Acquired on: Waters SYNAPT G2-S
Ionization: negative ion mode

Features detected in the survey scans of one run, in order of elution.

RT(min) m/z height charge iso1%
7.25 218.008 1.1e2 - -
7.26 174.994 1.0e2 - -
7.27 223.030 1.2e2 - -
7.27 172.961 1.4e2 - -
7.33 59.017 1.6e2 - -
7.34 183.069 1.2e2 - -
7.35 218.008 1.8e2 - -
7.36 82.957 1.7e2 - -
7.36 116.976 1.7e2 - -
7.38 218.007 1.6e2 - -
7.40 232.976 1.4e2 - -
7.41 201.027 1.2e2 - -
7.43 84.954 9.3e1 - -
7.44 218.008 1.5e2 - -
7.46 232.925 1.5e2 - -
7.46 223.030 9.8e1 - -
7.48 223.028 1.2e2 - -
7.48 174.996 1.2e2 - -
7.49 183.068 1.0e2 - -
7.50 59.017 1.1e2 - -
7.53 116.975 1.4e2 - -
7.54 201.027 1.3e2 - -
7.55 232.976 1.3e2 - -
7.56 116.974 1.3e2 - -
7.56 183.067 7.7e1 - -
7.58 92.931 1.2e2 - -
7.59 284.265 1.5e2 - -
7.59 201.026 1.2e2 - -
7.61 218.006 1.4e2 - -
7.62 201.028 7.4e1 - -
7.62 84.955 1.0e2 - -
7.64 256.237 1.2e2 - -
7.65 59.017 1.1e2 - -
7.69 183.068 9.3e1 - -
7.69 223.030 1.0e2 - -
7.69 59.017 1.2e2 - -
7.71 232.977 1.2e2 - -
7.75 116.976 1.7e2 - -
7.75 232.974 1.2e2 - -
7.76 172.961 1.7e2 - -
7.78 284.266 1.4e2 - -
7.81 223.029 1.6e2 - -
7.83 284.267 1.7e2 - -
7.83 59.017 1.8e2 - -
7.83 116.976 1.7e2 - -
7.84 201.025 8.7e1 - -
7.85 232.925 1.7e2 - -
7.85 173.015 1.1e2 - -
7.85 92.930 1.2e2 - -
7.88 232.925 1.4e2 - -
7.89 232.976 1.3e2 - -
7.89 218.007 1.2e2 - -
7.90 183.069 1.4e2 - -
7.91 232.925 1.4e2 - -
7.92 173.014 1.1e2 - -
7.93 218.008 1.4e2 - -
7.96 232.977 1.6e2 - -
7.97 284.266 1.2e2 - -
8.00 59.017 1.7e2 - -
8.01 183.069 1.0e2 - -
8.02 514.271 8.6e1 - -
8.02 223.029 1.4e2 - -
8.03 116.976 1.6e2 - -
8.04 201.028 1.3e2 - -
8.05 82.956 1.5e2 - -
8.05 59.017 9.2e1 - -
8.06 145.054 9.9e1 - -
8.06 174.995 1.3e2 - -
8.07 232.976 1.4e2 - -
8.08 154.949 1.7e2 - -
8.12 218.005 1.3e2 - -
8.12 173.015 1.0e2 - -
8.15 116.975 1.8e2 - -
8.15 82.957 1.7e2 - -
8.19 232.925 1.7e2 - -
8.23 183.069 1.5e2 - -
8.23 218.008 1.5e2 - -
8.25 208.936 1.7e2 - -
8.27 284.266 1.2e2 - -
8.30 178.053 9.2e1 - -
8.31 116.977 1.6e2 - -
8.32 183.068 9.1e1 - -
8.32 201.028 9.0e1 - -
8.33 82.956 1.2e2 - -
8.34 223.029 1.0e2 - -
8.34 232.977 1.4e2 - -
8.36 218.008 1.8e2 - -
8.37 154.949 1.8e2 - -
8.38 59.017 1.1e2 - -
8.41 116.975 1.3e2 - -
8.41 515.280 1.2e2 - -
8.43 232.978 1.2e2 - -
8.45 218.007 1.6e2 - -
8.46 92.931 1.0e2 - -
8.47 59.017 1.6e2 - -
8.48 284.268 1.5e2 - -
8.51 116.975 1.5e2 - -
8.51 59.017 1.3e2 - -
8.52 232.926 1.4e2 - -
8.55 201.028 1.4e2 - -
8.57 218.008 1.5e2 - -
8.58 116.975 1.7e2 - -
8.58 59.016 1.6e2 - -
8.60 232.925 1.8e2 - -
8.63 223.029 1.1e2 - -
8.63 201.028 1.0e2 - -
8.64 116.976 1.6e2 - -
8.67 173.014 1.5e2 - -
8.67 232.978 1.4e2 - -
8.67 515.275 1.2e2 - -
8.68 183.067 1.4e2 - -
8.68 218.007 1.1e2 - -
8.71 178.052 1.3e2 - -
8.71 82.957 1.5e2 - -
8.72 116.976 1.6e2 - -
8.73 223.030 1.4e2 - -
8.73 84.954 1.1e2 - -
8.74 218.009 1.5e2 - -
8.76 201.028 8.8e1 - -
8.77 59.017 1.7e2 - -
8.79 178.052 8.7e1 - -
8.80 82.957 1.2e2 - -
8.86 232.925 1.6e2 - -
8.87 284.269 1.3e2 - -
8.87 183.068 7.3e1 - -
8.89 218.008 1.5e2 - -
8.89 178.052 7.4e1 - -
8.90 82.957 1.8e2 - -
8.91 173.015 1.1e2 - -
8.92 59.017 1.6e2 - -
8.93 218.007 1.8e2 - -
8.94 174.994 1.2e2 - -
8.94 223.028 1.1e2 - -
8.96 218.007 1.1e2 - -
8.99 59.016 1.6e2 - -
9.00 223.029 9.5e1 - -
9.00 596.273 1.1e2 - -
9.03 183.068 1.3e2 - -
9.03 218.007 9.8e1 - -
9.03 232.974 1.0e2 - -
9.10 174.996 1.0e2 - -
9.11 223.029 1.0e2 - -
9.13 218.007 1.2e2 - -
9.14 201.028 1.5e2 - -
9.15 145.053 8.1e1 - -
9.16 232.926 1.8e2 - -
9.19 59.017 1.3e2 - -
9.19 201.028 1.2e2 - -
9.19 232.976 1.6e2 - -
9.22 232.974 1.6e2 - -
9.23 59.017 1.3e2 - -
9.29 201.027 1.2e2 - -
9.30 223.029 6.9e1 - -
9.31 232.925 1.1e2 - -
9.33 516.285 1.6e2 - -
9.33 183.067 1.6e2 - -
9.33 596.275 6.4e1 - -
9.34 116.975 1.4e2 - -
9.34 218.008 1.0e2 - -
9.35 174.994 7.6e1 - -
9.36 517.279 8.1e1 - -
9.38 59.016 1.8e2 - -
9.39 218.006 8.7e1 - -
9.39 178.052 8.7e1 - -
9.41 596.274 1.3e2 - -
9.43 172.959 1.6e2 - -
9.44 116.976 7.5e1 - -
9.45 572.230 9.3e1 - -
9.47 183.068 1.7e2 - -
9.47 201.026 1.5e2 - -
9.48 223.029 1.5e2 - -
9.48 284.266 1.4e2 - -
9.51 572.230 9.5e1 - -
9.53 284.266 1.5e2 - -
9.56 201.026 9.1e1 - -
9.60 232.977 1.4e2 - -
9.61 284.265 1.2e2 - -
9.61 116.976 1.0e2 - -
9.62 536.256 1.2e2 - -
9.62 183.069 1.3e2 - -
9.64 218.006 1.2e2 - -
9.64 618.256 1.0e2 - -
9.64 299.005 8.8e1 - -
9.64 84.954 9.5e1 - -
9.68 154.950 1.6e2 - -
9.68 145.053 1.1e2 - -
9.69 201.028 1.3e2 - -
9.70 59.017 1.8e2 - -
9.70 517.273 1.1e2 - -
9.74 223.030 1.5e2 - -
9.75 172.962 1.1e2 - -
9.76 596.286 7.7e1 - -
9.77 183.067 1.0e2 - -
9.77 174.995 9.3e1 - -
9.79 208.936 1.2e2 - -
9.80 284.267 1.5e2 - -
9.80 178.055 1.1e2 - -
9.81 59.018 1.7e2 - -
9.81 173.016 1.2e2 - -
9.82 265.148 8.0e1 - -
